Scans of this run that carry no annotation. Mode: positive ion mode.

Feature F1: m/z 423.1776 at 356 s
142.9369 <100>, 290.2826 <13>, 144.9360 <12>, 240.1299 <12>, 95.9397 <11>,
228.1008 <11>, 261.1167 <11>, 119.0862 <10>, 170.1174 <10>, 244.0612 <10>,
260.2180 <10>, 279.1300 <10>, 297.0996 <9>, 321.2417 <9>, 156.0762 <9>,
210.0472 <9>, 143.9366 <8>, 189.0438 <8>

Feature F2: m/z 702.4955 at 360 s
288.2880 <100>, 184.0738 <42>, 289.2874 <39>, 481.9825 <16>, 155.0869 <14>,
437.1917 <12>, 555.3673 <12>, 240.1298 <11>, 579.9909 <11>, 229.0897 <11>,
290.3198 <11>, 483.1878 <10>, 401.1951 <10>, 119.0840 <10>, 168.0623 <10>,
424.1922 <10>, 571.0632 <10>, 290.2961 <10>

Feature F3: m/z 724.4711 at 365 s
437.1938 <100>, 438.1971 <20>, 184.0732 <11>, 562.5582 <9>, 496.7671 <9>,
194.1424 <8>, 546.7665 <8>, 427.7864 <8>, 611.2424 <7>, 329.9690 <7>,
394.9718 <7>, 440.8780 <7>, 253.1601 <7>, 313.2677 <7>, 546.0602 <7>,
204.0855 <6>, 440.7611 <6>, 226.1175 <6>

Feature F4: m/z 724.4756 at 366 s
437.1943 <100>, 267.2169 <15>, 479.0629 <14>, 666.5017 <13>, 344.2692 <12>,
219.2061 <12>, 584.1589 <11>, 175.0295 <11>, 301.2119 <11>, 336.2278 <11>,
520.1381 <11>, 201.1233 <10>, 126.0578 <10>, 438.8935 <10>, 381.1214 <10>,
487.1858 <10>, 303.1748 <10>, 313.3241 <10>

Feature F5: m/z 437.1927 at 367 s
437.1928 <100>, 225.0725 <13>, 266.2882 <12>, 329.7741 <12>, 339.2490 <11>,
154.1648 <11>, 254.1670 <11>, 175.1189 <10>, 283.0261 <10>, 122.0964 <10>,
422.2414 <10>, 373.2030 <10>, 147.0827 <10>, 298.2747 <9>, 341.1888 <9>,
419.3542 <9>, 120.0927 <9>, 289.1862 <9>

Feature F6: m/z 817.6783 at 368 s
184.0722 <100>, 185.0781 <31>, 186.0762 <14>, 184.0992 <12>, 815.6680 <9>,
415.2121 <9>, 460.1389 <8>, 437.1867 <8>, 103.1236 <8>, 373.0994 <7>,
390.8226 <7>, 104.1111 <6>, 207.1187 <6>, 574.2123 <6>, 613.1510 <6>,
300.1811 <6>, 602.6034 <6>, 239.1143 <6>

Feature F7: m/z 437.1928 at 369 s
437.1918 <100>, 303.1179 <34>, 156.9839 <10>, 319.1605 <10>, 304.1198 <10>,
120.0861 <8>, 127.0954 <8>, 281.0229 <8>, 120.9984 <8>, 274.0483 <8>,
184.0695 <8>, 129.0481 <8>, 179.1084 <7>, 246.0153 <7>, 295.7201 <7>,
195.0603 <7>, 305.1335 <7>, 325.2768 <7>

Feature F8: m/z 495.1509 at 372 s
495.1505 <100>, 184.0702 <47>, 437.1872 <45>, 459.1691 <34>, 104.1055 <28>,
159.1182 <19>, 453.1759 <18>, 136.0601 <17>, 356.1322 <16>, 242.2878 <16>,
332.1862 <16>, 355.1050 <15>, 227.1469 <15>, 335.8704 <15>, 236.9672 <14>,
185.0811 <14>, 311.2512 <14>, 423.2000 <14>

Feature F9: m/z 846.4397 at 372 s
415.2092 <100>, 119.0856 <53>, 437.1913 <52>, 416.2159 <51>, 281.1369 <41>,
295.1132 <13>, 184.0716 <12>, 135.0801 <9>, 147.0661 <8>, 120.0871 <7>,
282.1421 <7>, 432.2348 <7>, 438.1834 <6>, 398.1973 <6>, 437.0792 <6>,
417.2163 <5>, 808.0043 <4>, 296.1373 <4>

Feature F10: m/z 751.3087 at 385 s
437.1913 <100>, 337.1054 <42>, 438.1974 <25>, 338.1101 <10>, 184.0693 <10>,
439.1969 <6>, 337.1956 <5>, 339.1067 <5>, 338.3034 <5>, 207.0814 <5>,
369.2921 <5>, 159.1118 <5>, 364.0237 <5>, 337.2635 <4>, 193.0801 <4>,
440.1869 <4>, 311.2266 <4>

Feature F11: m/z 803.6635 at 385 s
184.0721 <100>, 185.0747 <14>, 437.2064 <10>, 186.0763 <9>, 490.2881 <9>,
801.6660 <9>, 337.0949 <8>, 493.3735 <8>, 604.5860 <8>, 274.9606 <8>,
351.1750 <8>, 513.1160 <8>, 339.2928 <8>, 379.2025 <8>, 475.1501 <8>,
760.3654 <7>, 184.1037 <7>, 318.2874 <7>

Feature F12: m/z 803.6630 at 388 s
184.0713 <100>, 185.0730 <15>, 186.0761 <13>, 473.1415 <9>, 359.2257 <9>,
354.0942 <9>, 391.1840 <9>, 184.1038 <8>, 696.4587 <8>, 217.0714 <8>,
475.2801 <8>, 330.3083 <7>, 517.2672 <7>, 475.2237 <7>, 551.4992 <7>,
341.0674 <7>, 687.1672 <7>, 487.2687 <7>

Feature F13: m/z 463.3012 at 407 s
463.2986 <100>, 292.2923 <20>, 121.0716 <20>, 252.1456 <16>, 185.1065 <12>,
205.1121 <10>, 243.0867 <10>, 118.0298 <10>, 293.1989 <10>, 339.2162 <10>,
189.0326 <10>, 269.0100 <10>, 129.0616 <10>, 186.0597 <10>, 419.2431 <10>,
165.0119 <9>, 167.1022 <9>, 168.1163 <9>

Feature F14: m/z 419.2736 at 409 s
419.2755 <100>, 124.9997 <25>, 149.0173 <24>, 160.0373 <19>, 133.1059 <17>,
182.0253 <17>, 167.0535 <17>, 294.1427 <17>, 121.0618 <17>, 119.0926 <16>,
191.1623 <16>, 184.0722 <16>, 281.1694 <15>, 329.2050 <14>, 127.0393 <14>,
308.8603 <14>, 325.1978 <14>, 96.0876 <13>

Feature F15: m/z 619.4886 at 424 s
321.2398 <100>, 322.2437 <26>, 319.2214 <11>, 365.1350 <9>, 339.2460 <8>,
317.2121 <5>, 339.2927 <4>

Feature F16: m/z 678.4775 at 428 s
133.0851 <100>, 177.1115 <62>, 184.0727 <53>, 291.2305 <41>, 664.3771 <33>,
535.3005 <28>, 264.2672 <25>, 124.9995 <21>, 147.0805 <20>, 422.9843 <20>,
537.4987 <20>, 345.2281 <19>, 135.0970 <19>, 168.0568 <19>, 313.2987 <19>,
546.3518 <19>, 268.2701 <18>, 131.0655 <18>

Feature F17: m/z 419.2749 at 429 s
419.2760 <100>, 293.1395 <35>, 184.0726 <33>, 265.2692 <25>, 295.1935 <23>,
264.2636 <22>, 321.2073 <20>, 339.2150 <18>, 122.0984 <15>, 201.1088 <15>,
123.1198 <15>, 129.0917 <14>, 319.2524 <14>, 319.2086 <14>, 171.0596 <14>,
121.0706 <13>, 246.1896 <13>, 248.1743 <13>

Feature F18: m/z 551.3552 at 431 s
551.3510 <100>, 184.0744 <35>, 270.3156 <27>, 242.2867 <17>, 272.2617 <15>,
186.0163 <13>, 277.2079 <12>, 267.2490 <12>, 119.0868 <11>, 149.0239 <10>,
135.0486 <10>, 136.0647 <10>, 360.3311 <10>, 357.2307 <9>, 435.3102 <9>,
233.0116 <9>, 239.2309 <9>, 437.2078 <9>

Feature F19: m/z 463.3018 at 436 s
463.3015 <100>, 294.3158 <10>, 186.0862 <10>, 312.3236 <6>, 377.1945 <5>,
184.0698 <5>, 156.0721 <5>, 98.0382 <4>, 215.0879 <4>, 337.1609 <4>,
264.2646 <4>, 270.2799 <3>, 235.1345 <3>, 261.1549 <3>, 273.0256 <3>,
142.0301 <3>, 119.0817 <3>, 114.0937 <3>

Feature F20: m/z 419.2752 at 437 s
419.2749 <100>, 105.0681 <12>, 339.2096 <11>, 321.2102 <10>, 348.1858 <10>,
163.0159 <10>, 129.0901 <9>, 155.0695 <8>, 293.1346 <7>, 166.1322 <6>,
156.0139 <6>, 200.0952 <6>, 240.0247 <6>, 184.0719 <6>, 264.2605 <6>,
350.1844 <5>, 362.2618 <5>, 258.0447 <5>

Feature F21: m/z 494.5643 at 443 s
494.5643 <100>, 355.3208 <22>, 258.2749 <14>, 320.3303 <12>, 381.2686 <11>,
271.3218 <11>, 112.0897 <11>, 109.1003 <11>, 270.3143 <10>, 399.1349 <10>,
287.3136 <10>, 113.1297 <10>, 347.0335 <10>, 301.1392 <9>, 335.0002 <9>,
165.1550 <9>, 98.9832 <9>, 198.2214 <9>

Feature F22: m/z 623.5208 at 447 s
323.2545 <100>, 321.2376 <57>, 324.2553 <16>, 322.2736 <12>, 322.2399 <12>,
271.2295 <12>, 323.2086 <9>, 121.1011 <8>, 357.2362 <8>, 184.0728 <7>,
305.2332 <7>, 395.3272 <6>, 101.0268 <6>, 609.5181 <6>, 366.1508 <6>,
441.3370 <5>, 319.2120 <5>, 270.3087 <5>

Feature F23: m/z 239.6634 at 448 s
218.1347 <100>, 165.1039 <49>, 203.1113 <38>, 126.0844 <29>, 219.1507 <28>,
125.0263 <28>, 224.1278 <28>, 175.0004 <27>, 92.0582 <25>, 204.1210 <25>,
168.0570 <24>, 183.0835 <23>, 216.1000 <23>, 222.1945 <22>, 199.0590 <21>,
105.0318 <21>, 140.0964 <21>, 95.0867 <20>

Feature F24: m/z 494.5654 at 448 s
494.5671 <100>, 129.1443 <14>, 98.9848 <9>, 236.1110 <7>, 373.2794 <7>,
129.0729 <7>, 154.0980 <7>, 479.4669 <7>, 305.1506 <7>, 358.2360 <6>,
328.1872 <6>, 339.2111 <6>, 492.2928 <6>, 142.0277 <6>, 197.0336 <6>,
268.3030 <6>, 156.0437 <6>, 184.0687 <6>

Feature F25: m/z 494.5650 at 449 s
494.5643 <100>, 355.3226 <15>, 121.0639 <12>, 184.0743 <8>, 133.0944 <8>,
367.7959 <8>, 171.0675 <7>, 308.2352 <7>, 254.2999 <7>, 312.2936 <7>,
361.2147 <7>, 213.0802 <7>, 360.1425 <7>, 155.0842 <6>, 371.0283 <6>,
478.8186 <6>, 399.1864 <6>, 418.3163 <6>

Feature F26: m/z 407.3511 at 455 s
184.0722 <100>, 264.2674 <31>, 313.1993 <18>, 349.1797 <17>, 295.1922 <10>,
346.3044 <9>, 273.1108 <9>, 340.3148 <9>, 337.2120 <9>, 121.0660 <8>,
293.2192 <8>, 365.1848 <8>, 378.2542 <8>, 185.0754 <8>, 331.3421 <8>,
349.2178 <8>, 371.8786 <8>, 405.2778 <8>

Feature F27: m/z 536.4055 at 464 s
104.1079 <100>, 184.0704 <78>, 395.3474 <52>, 125.0016 <31>, 536.4067 <28>,
185.0752 <23>, 311.2509 <20>, 270.3121 <20>, 258.2758 <18>, 396.3553 <17>,
437.3365 <17>, 105.1083 <17>, 240.1033 <17>, 308.2106 <16>, 111.1214 <16>,
259.2894 <16>, 309.1976 <16>, 478.3530 <16>

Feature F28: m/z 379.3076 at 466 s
379.3099 <100>, 184.0711 <15>, 337.2032 <14>, 346.7296 <9>, 271.1008 <9>,
200.1571 <8>, 293.1785 <8>, 345.3402 <8>, 149.1073 <8>, 111.0481 <8>,
223.1675 <8>, 277.1436 <8>, 182.0842 <7>, 197.1312 <7>, 284.3348 <7>,
111.0125 <7>, 362.3867 <7>, 131.0816 <7>

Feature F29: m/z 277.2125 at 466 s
149.0215 <100>, 151.0613 <47>, 166.0842 <20>, 131.0838 <19>, 134.0584 <13>,
150.0507 <10>, 167.0842 <10>, 179.9668 <10>, 161.0144 <10>, 201.9725 <10>,
152.0659 <10>, 129.0661 <9>, 214.0155 <9>, 163.1048 <9>, 167.0328 <7>,
246.1336 <7>, 121.0289 <7>, 176.1620 <7>

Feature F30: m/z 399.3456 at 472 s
184.0708 <100>, 264.2670 <95>, 298.2725 <85>, 310.3080 <58>, 311.2887 <57>,
340.2294 <56>, 265.2687 <54>, 337.2079 <54>, 125.0040 <53>, 97.1054 <52>,
165.0603 <52>, 390.3268 <52>, 122.0918 <51>, 297.2121 <50>, 119.0859 <48>,
338.3467 <48>, 380.3526 <47>, 193.1628 <46>

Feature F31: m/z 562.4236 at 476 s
104.1081 <100>, 184.0738 <63>, 562.4185 <40>, 149.0212 <21>, 322.2752 <21>,
286.3049 <19>, 264.2673 <17>, 119.0879 <17>, 270.2821 <15>, 101.0647 <14>,
125.0018 <14>, 434.1328 <14>, 136.0762 <14>, 263.2439 <14>, 207.1355 <13>,
278.2424 <13>, 267.2781 <13>, 124.0789 <13>

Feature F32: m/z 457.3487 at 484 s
457.3472 <100>, 156.1346 <36>, 325.3070 <33>, 382.3423 <20>, 189.0336 <19>,
174.1501 <18>, 210.0960 <16>, 439.3357 <16>, 288.2908 <14>, 329.1532 <14>,
123.0559 <13>, 175.1519 <13>, 226.1801 <13>, 392.3344 <13>, 103.0529 <12>,
115.1002 <12>, 375.3064 <12>, 95.0867 <11>

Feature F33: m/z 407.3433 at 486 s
184.0711 <100>, 264.2664 <59>, 265.2724 <20>, 250.1743 <18>, 405.2850 <18>,
195.1214 <18>, 196.1269 <14>, 349.2106 <14>, 313.2061 <14>, 122.0921 <13>,
258.2844 <12>, 333.2630 <12>, 275.2440 <12>, 319.1852 <11>, 294.2381 <11>,
320.2408 <11>, 349.2515 <11>, 310.1297 <11>

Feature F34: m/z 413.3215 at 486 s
184.0715 <100>, 413.3247 <73>, 129.0887 <31>, 264.2633 <22>, 157.1308 <21>,
321.2057 <20>, 163.0159 <18>, 339.2267 <17>, 335.3348 <17>, 159.1181 <16>,
123.1132 <16>, 352.3724 <16>, 324.3227 <16>, 333.7168 <15>, 104.0258 <15>,
269.2938 <15>, 96.0428 <15>, 352.3487 <15>

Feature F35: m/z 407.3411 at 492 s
407.3400 <100>, 184.0719 <69>, 264.2672 <32>, 349.2115 <13>, 164.0964 <11>,
221.1703 <11>, 405.2948 <9>, 293.2363 <7>, 250.1774 <7>, 188.1616 <7>,
337.2121 <7>, 253.2389 <6>, 186.0813 <6>, 248.1552 <6>, 291.0549 <6>,
279.2192 <6>, 389.3104 <6>, 127.0885 <6>

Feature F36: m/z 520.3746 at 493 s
348.3601 <100>, 184.0716 <23>, 207.1127 <21>, 383.3477 <19>, 366.3703 <18>,
153.0730 <18>, 335.3310 <18>, 352.2782 <17>, 230.0169 <17>, 446.3256 <16>,
417.1580 <16>, 520.3694 <15>, 132.1031 <15>, 168.0646 <14>, 247.2200 <14>,
442.3979 <14>, 142.0254 <14>, 190.0506 <14>

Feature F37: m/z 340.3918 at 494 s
340.3918 <100>, 337.2120 <11>, 89.9401 <9>, 206.0897 <9>, 107.0892 <9>,
157.0684 <8>, 183.1345 <8>, 110.0636 <8>, 134.1053 <8>, 139.0817 <8>,
170.1197 <7>, 306.3149 <7>, 111.0837 <7>, 239.0401 <7>, 331.2336 <7>,
156.0933 <7>, 165.1268 <7>, 257.1704 <7>

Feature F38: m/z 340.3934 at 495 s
340.3920 <100>, 338.3585 <13>, 169.1255 <12>, 109.0607 <11>, 150.0604 <11>,
172.0439 <11>, 123.0801 <11>, 213.0714 <10>, 99.0861 <10>, 128.1054 <10>,
229.0743 <10>, 287.1610 <9>, 337.2027 <9>, 279.2093 <9>, 158.0316 <9>,
313.2075 <9>, 245.2175 <9>, 296.2867 <9>

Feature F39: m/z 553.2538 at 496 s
553.2587 <100>, 258.2779 <26>, 272.2911 <25>, 270.3125 <24>, 270.2759 <23>,
286.3063 <23>, 184.0732 <20>, 392.3090 <18>, 98.9832 <16>, 285.2608 <15>,
370.3546 <15>, 149.1340 <15>, 277.2132 <14>, 120.0882 <14>, 216.0766 <14>,
291.2313 <14>, 335.2947 <14>, 328.2411 <13>

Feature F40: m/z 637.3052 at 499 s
581.2457 <100>, 582.2492 <36>, 526.1775 <35>, 184.0721 <27>, 525.1793 <27>,
393.0853 <26>, 637.3079 <21>, 335.2728 <20>, 286.3076 <17>, 53.9580 <17>,
337.0189 <16>, 495.4072 <16>, 370.2703 <16>, 110.0741 <15>, 296.2191 <15>,
294.3096 <14>, 469.1259 <14>, 109.0773 <14>

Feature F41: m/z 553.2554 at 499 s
553.2561 <100>, 419.1829 <25>, 286.3087 <17>, 551.4283 <12>, 356.0628 <6>,
533.5430 <6>, 233.0814 <6>, 287.3261 <6>, 264.2642 <6>, 337.2025 <6>,
489.3639 <6>, 186.0733 <6>, 457.2048 <6>, 139.0255 <6>, 301.1425 <5>,
340.2929 <5>, 427.3255 <5>, 125.0952 <5>

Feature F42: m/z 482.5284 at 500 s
482.5309 <100>, 254.2805 <20>, 464.5181 <19>, 258.2770 <15>, 215.0492 <14>,
199.0461 <10>, 228.2326 <8>, 286.3160 <7>, 451.4238 <7>, 227.2636 <7>,
380.3334 <7>, 95.0886 <7>, 295.3268 <7>, 163.1022 <6>, 183.1561 <6>,
258.1917 <6>, 408.4622 <6>, 409.1696 <6>

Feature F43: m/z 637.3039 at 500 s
581.2466 <100>, 637.3029 <44>, 525.1746 <42>, 393.0816 <32>, 582.2461 <25>,
583.2609 <24>, 184.0697 <20>, 526.1789 <20>, 321.2326 <18>, 495.4058 <17>,
225.1289 <17>, 372.2907 <14>, 254.0875 <13>, 306.2419 <13>, 423.3486 <13>,
353.1968 <12>, 581.3210 <12>, 292.2432 <12>

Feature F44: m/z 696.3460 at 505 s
659.2830 <100>, 637.3075 <38>, 638.3088 <34>, 581.2430 <21>, 582.2527 <18>,
660.2829 <15>, 184.0732 <15>, 525.1832 <12>, 320.2546 <10>, 393.0807 <10>,
343.2326 <10>, 428.3324 <10>, 638.4762 <9>, 97.0975 <9>, 422.3221 <9>,
264.2704 <9>, 278.1968 <9>, 355.0706 <9>

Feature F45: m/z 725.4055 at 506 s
184.0716 <100>, 185.0756 <17>, 659.2919 <11>, 585.5176 <11>, 124.9981 <10>,
359.2542 <10>, 365.2644 <9>, 337.2746 <8>, 542.4900 <8>, 274.1169 <8>,
333.7635 <8>, 339.2900 <7>, 171.0829 <7>, 105.0724 <7>, 111.0794 <7>,
321.2052 <7>, 372.2880 <7>, 155.0964 <7>

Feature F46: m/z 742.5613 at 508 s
184.0716 <100>, 605.5457 <21>, 603.5364 <17>, 604.5353 <9>, 682.4786 <8>,
742.5585 <6>, 683.4887 <6>, 381.2987 <5>, 537.5157 <5>, 684.5030 <5>,
185.0753 <5>, 599.4963 <4>, 600.5225 <4>

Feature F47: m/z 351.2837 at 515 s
184.0729 <100>, 349.2258 <44>, 264.2695 <29>, 322.3181 <28>, 349.2940 <23>,
230.1376 <23>, 210.1881 <19>, 94.0775 <18>, 349.2648 <17>, 137.0961 <17>,
97.0663 <16>, 327.2370 <16>, 333.2897 <16>, 123.1154 <15>, 135.1248 <15>,
203.9180 <15>, 311.1597 <15>, 169.0790 <14>

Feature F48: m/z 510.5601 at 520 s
510.5587 <100>, 508.5420 <49>, 492.5460 <24>, 479.4565 <22>, 282.3130 <18>,
228.1958 <16>, 286.3083 <12>, 154.1215 <10>, 480.4609 <8>, 252.2655 <8>,
462.4282 <8>, 229.1976 <8>, 282.2770 <8>, 258.2783 <6>, 283.3100 <6>,
491.4622 <6>, 255.2867 <5>, 109.1038 <5>

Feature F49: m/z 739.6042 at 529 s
184.0725 <100>, 381.2973 <69>, 185.0761 <30>, 382.2990 <11>, 600.5357 <10>,
599.5036 <9>, 683.4761 <9>, 186.0781 <9>, 138.0519 <8>, 385.2314 <8>,
313.2721 <7>, 682.4774 <7>, 735.5704 <5>, 366.1444 <5>, 683.4949 <5>,
535.5162 <5>, 603.5312 <5>, 269.2293 <4>

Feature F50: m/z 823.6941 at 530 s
184.0726 <100>, 423.3435 <24>, 185.0727 <21>, 510.5676 <9>, 765.4949 <8>,
538.5828 <7>, 821.5167 <7>, 424.3485 <7>, 524.3531 <7>, 307.2028 <6>,
145.0978 <6>, 104.1109 <6>, 511.5613 <6>, 821.6934 <6>, 819.6741 <6>,
97.0643 <6>, 126.0531 <6>, 491.2907 <6>

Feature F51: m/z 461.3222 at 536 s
461.3225 <100>, 183.1156 <10>, 459.3918 <9>, 282.2834 <9>, 367.3456 <8>,
155.0122 <8>, 284.1603 <8>, 106.0508 <7>, 145.0953 <7>, 94.0678 <7>,
148.0507 <7>, 193.1350 <7>, 368.3674 <7>, 419.2718 <7>, 151.1141 <7>,
213.1147 <7>, 230.1374 <6>, 337.2045 <6>

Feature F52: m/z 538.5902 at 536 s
538.5936 <100>, 282.3145 <16>, 520.5857 <13>, 536.6072 <12>, 421.4115 <8>,
185.1549 <8>, 284.2876 <7>, 455.3910 <7>, 264.2607 <7>, 98.9871 <6>,
466.1958 <6>, 258.3000 <6>, 133.0866 <6>, 335.1414 <6>, 497.3337 <6>,
286.3076 <6>, 520.6492 <6>, 352.3973 <5>

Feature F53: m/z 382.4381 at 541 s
382.4421 <100>, 100.0422 <19>, 184.0764 <19>, 324.3240 <18>, 100.0786 <17>,
159.1156 <17>, 358.8345 <17>, 135.1156 <16>, 149.1365 <16>, 177.1623 <15>,
343.1520 <15>, 270.3158 <15>, 130.1206 <14>, 131.0884 <14>, 193.1933 <14>,
134.0985 <14>, 142.0940 <13>, 318.3191 <13>

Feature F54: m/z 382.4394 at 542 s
382.4416 <100>, 123.1142 <13>, 366.3753 <13>, 210.9758 <13>, 131.0794 <12>,
302.2925 <12>, 184.0755 <12>, 309.3286 <12>, 173.1618 <11>, 214.2484 <11>,
242.2878 <11>, 363.3754 <11>, 324.3253 <11>, 124.0901 <10>, 157.1259 <10>,
180.0674 <10>, 137.1311 <10>, 205.1521 <10>

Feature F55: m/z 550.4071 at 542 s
550.4050 <100>, 411.3809 <33>, 98.9853 <22>, 380.3826 <21>, 111.1173 <17>,
508.5420 <16>, 377.3943 <15>, 267.1581 <14>, 538.0160 <14>, 148.1139 <14>,
548.3945 <14>, 95.0887 <13>, 173.0247 <13>, 254.2441 <13>, 179.1748 <12>,
180.0754 <12>, 282.2724 <12>, 292.2365 <12>

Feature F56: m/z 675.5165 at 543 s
675.5164 <100>, 184.0716 <14>, 149.0200 <8>, 165.0962 <6>, 452.6595 <6>,
177.1026 <6>, 377.3503 <6>, 404.3105 <6>, 133.0794 <6>, 657.5446 <5>,
204.0572 <5>, 192.1227 <5>, 357.1833 <5>, 186.0733 <5>, 286.3044 <5>,
321.2286 <5>, 292.2534 <5>, 326.2885 <5>

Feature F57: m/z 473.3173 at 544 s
361.1917 <100>, 305.1313 <28>, 244.2635 <24>, 249.0645 <21>, 306.1305 <19>,
362.1923 <17>, 396.3473 <14>, 227.2515 <14>, 178.1649 <13>, 129.0999 <13>,
417.2583 <13>, 245.2685 <13>, 167.1124 <11>, 348.3491 <11>, 126.1044 <10>,
114.0936 <10>, 347.1591 <10>, 352.3118 <10>

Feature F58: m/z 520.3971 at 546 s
254.2469 <100>, 520.3941 <77>, 493.4679 <37>, 255.2547 <27>, 254.2784 <21>,
476.4474 <15>, 464.4635 <14>, 296.2645 <13>, 301.1836 <12>, 137.1356 <12>,
462.4991 <12>, 149.0223 <12>, 132.0951 <11>, 364.2812 <11>, 517.3931 <11>,
268.2669 <11>, 326.2594 <11>, 408.4196 <11>

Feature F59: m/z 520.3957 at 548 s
520.3959 <100>, 254.2482 <96>, 255.2486 <40>, 493.4691 <30>, 432.3889 <24>,
267.1555 <21>, 296.2584 <20>, 169.0505 <17>, 222.1558 <16>, 111.1172 <16>,
155.0222 <15>, 394.1932 <15>, 118.0880 <15>, 132.1031 <15>, 270.2012 <15>,
254.2901 <15>, 166.0845 <14>, 124.0900 <14>

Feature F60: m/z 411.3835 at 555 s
109.1008 <100>, 158.1516 <33>, 184.0714 <24>, 165.1140 <22>, 242.2864 <20>,
110.1096 <20>, 135.1225 <18>, 179.1375 <17>, 214.2506 <17>, 408.3658 <17>,
348.3269 <16>, 124.9996 <14>, 409.3651 <14>, 132.0978 <14>, 359.2375 <14>,
409.4453 <14>, 302.1472 <14>, 189.0189 <13>

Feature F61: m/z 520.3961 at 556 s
254.2457 <100>, 520.3962 <39>, 255.2472 <19>, 493.4721 <9>, 432.3829 <5>,
228.1981 <5>, 476.4488 <5>, 256.2520 <5>, 361.1919 <4>, 264.2722 <4>,
326.2683 <4>, 267.1555 <4>, 421.2039 <4>

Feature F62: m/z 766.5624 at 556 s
184.0733 <100>, 185.0762 <20>, 627.5362 <12>, 186.0770 <10>, 164.0091 <9>,
762.5869 <9>, 146.9801 <9>, 707.4978 <9>, 628.5363 <7>, 709.5092 <7>,
124.9974 <6>, 341.3038 <6>, 766.5723 <6>, 625.5198 <5>, 710.5178 <5>,
711.5309 <5>

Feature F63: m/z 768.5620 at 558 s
184.0720 <100>, 627.5319 <38>, 628.5398 <17>, 629.5464 <11>, 625.5192 <11>,
711.5276 <10>, 164.0085 <8>, 341.3001 <8>, 725.5198 <7>, 710.5179 <6>,
286.3069 <5>, 118.0837 <5>, 146.9806 <5>, 508.5488 <5>, 342.3201 <5>,
709.5020 <5>, 766.5647 <5>, 361.2657 <4>

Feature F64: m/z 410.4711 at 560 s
410.4716 <100>, 184.0734 <31>, 264.2662 <30>, 109.1006 <30>, 186.0731 <14>,
301.1369 <12>, 322.3108 <10>, 107.0912 <9>, 391.1992 <9>, 149.0299 <8>,
379.3800 <8>, 125.0018 <8>, 149.1332 <8>, 270.3189 <7>, 345.0251 <7>,
366.3216 <7>, 323.1501 <7>, 90.0683 <7>

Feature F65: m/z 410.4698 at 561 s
410.4720 <100>, 184.0731 <25>, 109.1001 <16>, 264.2668 <13>, 265.2798 <9>,
360.3459 <8>, 215.2474 <8>, 164.1116 <8>, 185.0728 <7>, 137.0821 <7>,
227.1706 <7>, 172.1194 <7>, 367.2658 <7>, 205.1746 <7>, 337.2047 <7>,
350.3666 <6>, 360.3007 <6>, 151.1020 <6>

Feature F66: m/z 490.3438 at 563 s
361.1912 <100>, 417.2553 <35>, 362.1943 <22>, 305.1276 <20>, 418.2555 <13>,
474.3209 <6>, 473.3157 <6>, 363.2021 <5>, 283.2699 <4>

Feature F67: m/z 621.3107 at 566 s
509.1851 <100>, 279.1107 <74>, 223.0518 <60>, 271.2021 <50>, 335.1754 <41>,
453.1218 <34>, 510.1870 <30>, 215.1393 <29>, 619.4906 <25>, 565.2454 <22>,
621.3138 <19>, 184.0705 <18>, 268.3128 <17>, 273.2688 <16>, 159.0805 <16>,
397.0649 <16>, 241.0672 <14>, 579.3443 <14>

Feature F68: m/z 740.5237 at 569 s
184.0713 <100>, 599.4993 <26>, 600.5028 <21>, 683.4922 <14>, 603.5407 <14>,
313.2731 <14>, 124.0855 <11>, 164.0061 <9>, 119.0859 <8>, 185.0733 <7>,
361.2787 <7>, 403.2353 <7>, 597.3964 <7>, 542.4836 <6>, 543.4839 <6>,
324.3159 <6>, 738.6514 <6>, 186.0792 <6>

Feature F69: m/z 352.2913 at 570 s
184.0724 <100>, 264.2666 <66>, 265.2722 <14>, 185.0755 <7>, 116.1046 <6>,
124.9994 <6>, 256.2612 <6>, 266.2814 <6>, 314.1930 <5>, 257.2652 <5>,
123.1241 <5>, 97.1014 <4>, 139.1566 <4>

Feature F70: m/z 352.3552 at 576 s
184.0714 <100>, 264.2671 <84>, 125.0005 <54>, 265.2704 <20>, 185.0734 <14>,
184.1064 <12>, 93.0718 <12>, 144.1375 <9>, 102.0916 <7>, 109.1001 <7>,
94.9142 <7>, 200.2301 <7>, 184.0098 <6>, 236.2330 <6>, 253.1154 <6>,
125.0996 <6>, 86.0984 <6>, 171.1064 <6>

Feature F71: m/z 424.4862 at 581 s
424.4873 <100>, 200.2443 <22>, 334.3073 <22>, 123.1154 <18>, 406.3996 <18>,
134.0685 <18>, 96.0915 <16>, 282.2469 <15>, 256.3136 <15>, 149.0539 <15>,
328.3239 <14>, 387.3164 <13>, 312.1494 <13>, 124.0900 <12>, 142.0679 <12>,
422.3773 <12>, 125.0596 <12>, 214.2686 <12>

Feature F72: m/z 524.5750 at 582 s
524.5765 <100>, 522.5938 <84>, 255.2483 <26>, 268.2976 <24>, 322.1983 <21>,
504.5223 <18>, 254.2425 <16>, 521.5894 <15>, 267.1509 <15>, 506.5814 <13>,
283.2574 <13>, 482.5112 <11>, 298.2821 <11>, 522.4271 <11>, 151.1117 <11>,
196.2054 <11>, 115.0276 <10>, 160.0848 <10>

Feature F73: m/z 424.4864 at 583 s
424.4858 <100>, 256.1447 <15>, 264.2768 <14>, 214.2480 <14>, 125.0973 <12>,
128.1169 <12>, 150.1333 <11>, 404.1725 <11>, 256.3134 <11>, 312.3212 <10>,
173.1223 <10>, 406.4433 <10>, 335.3125 <10>, 217.2585 <10>, 271.3198 <10>,
109.1042 <9>, 229.1463 <9>, 147.9854 <9>

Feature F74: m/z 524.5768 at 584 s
522.5952 <100>, 524.5786 <83>, 267.1537 <26>, 282.2761 <22>, 323.2000 <22>,
300.2865 <17>, 269.3084 <13>, 464.5143 <13>, 283.2766 <12>, 465.5106 <11>,
322.1930 <11>, 521.4325 <11>, 522.4417 <11>, 493.4617 <10>, 179.1905 <9>,
268.3002 <9>, 272.2932 <9>, 482.5270 <8>

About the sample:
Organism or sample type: Homo sapiens
Mass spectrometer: maXis
Study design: Sputum from cystic fibrosis patients was cultured at different pH values (5 to 8.5) to see how pH changes the sputum metabolome. Each patient sample is compared across the pH series, with uncultured sputum and a control series (Con) also included.
Treatment: culture in medium at set pH
Material: cystic fibrosis sputum
Clinical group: cystic fibrosis
Dose: pH 7.5
Data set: WinCF pH Experiment Dec 2015
Tags: Cystic Fibrosis
Accession: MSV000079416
